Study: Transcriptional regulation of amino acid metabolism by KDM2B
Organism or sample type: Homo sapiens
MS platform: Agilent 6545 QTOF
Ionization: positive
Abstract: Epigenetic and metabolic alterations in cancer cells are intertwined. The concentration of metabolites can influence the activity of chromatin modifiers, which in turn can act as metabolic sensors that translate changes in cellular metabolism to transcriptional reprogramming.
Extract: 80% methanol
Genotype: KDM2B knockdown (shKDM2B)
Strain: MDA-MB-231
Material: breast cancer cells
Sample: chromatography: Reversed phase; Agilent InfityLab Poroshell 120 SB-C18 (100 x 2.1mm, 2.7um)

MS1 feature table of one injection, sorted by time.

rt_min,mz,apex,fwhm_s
15.84,360.3611,1.3e6,4
15.84,275.1062,2.4e5,4
15.84,233.1895,1.8e5,5
15.86,236.2006,1.5e6,4
15.86,581.4068,1.4e6,3
15.86,364.2956,8.8e5,4
15.86,323.2322,7.1e5,4
15.86,391.1302,6.0e5,4
15.86,378.2740,5.7e5,4
15.86,289.1905,3.9e5,4
15.86,322.2479,3.2e5,4
15.86,259.1665,3.1e5,4
15.86,337.1088,2.4e5,5
15.86,353.1631,2.2e5,4
15.86,351.1252,2.1e5,4
15.86,350.2794,2.0e5,3
15.87,369.1344,2.7e5,4
15.88,293.1735,1.2e6,7
15.88,236.0732,5.7e5,208
15.88,382.3148,3.4e5,4
15.88,362.2533,1.9e5,10
15.91,315.1946,8.9e5,4
15.91,540.4105,6.6e5,6
15.91,350.3413,2.5e5,3
15.92,302.2317,1.9e5,13
15.92,266.2108,1.7e5,5
15.93,257.2105,3.9e5,6
15.93,314.2678,2.8e5,6
15.93,239.2001,2.5e5,12
15.93,417.3205,1.8e5,4
15.94,160.0053,6.0e5,387
15.94,136.9893,6.0e5,247
15.94,243.1951,5.0e5,6
15.94,273.2052,3.4e5,6
15.94,287.2213,2.1e5,3
15.94,251.2001,1.9e5,9
15.94,260.2214,1.8e5,5
15.95,426.3424,3.4e5,4
15.95,163.1324,2.1e5,43
15.95,252.1588,1.8e5,4
